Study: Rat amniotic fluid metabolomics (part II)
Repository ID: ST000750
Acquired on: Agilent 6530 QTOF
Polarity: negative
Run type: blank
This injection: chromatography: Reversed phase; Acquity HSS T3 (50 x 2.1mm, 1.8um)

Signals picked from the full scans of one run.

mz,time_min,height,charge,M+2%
387.216,21.75,6.2e3,-,-
293.211,21.75,2.2e3,-,-
411.219,21.75,2.1e3,1,-
377.190,21.75,1.9e3,-,-
716.271,21.75,1.8e3,-,-
836.544,21.75,1.7e3,-,-
318.069,21.76,9.3e3,-,-
654.303,21.76,8.8e3,1,-
267.158,21.76,8.5e3,-,-
482.281,21.76,6.9e3,-,-
658.247,21.76,4.7e3,1,18
483.294,21.76,4.5e3,-,-
475.283,21.76,4.5e3,-,-
672.261,21.76,3.7e3,1,-
245.175,21.76,3.7e3,-,-
320.068,21.76,3.0e3,-,-
860.546,21.76,2.9e3,1,23
311.217,21.76,2.8e3,-,-
455.310,21.76,2.5e3,-,-
319.084,21.76,2.4e3,-,-
838.531,21.76,2.3e3,1,-
335.144,21.76,2.3e3,-,-
740.488,21.76,2.3e3,1,-
314.120,21.76,2.2e3,-,-
255.631,21.76,2.2e3,-,-
299.245,21.76,2.1e3,-,-
309.168,21.76,2.1e3,-,-
489.310,21.76,2.1e3,-,-
551.293,21.76,2.0e3,-,-
644.274,21.76,2.0e3,-,-
919.557,21.76,1.7e3,1,-
994.637,21.76,1.7e3,-,-
337.074,21.76,1.6e3,-,-
722.291,21.76,1.5e3,-,-
465.108,21.76,1.5e3,-,-
328.098,21.77,7.8e3,-,-
329.125,21.77,7.3e3,1,-
990.572,21.77,5.5e3,1,28
347.103,21.77,2.3e3,-,-
550.316,21.77,2.3e3,-,-
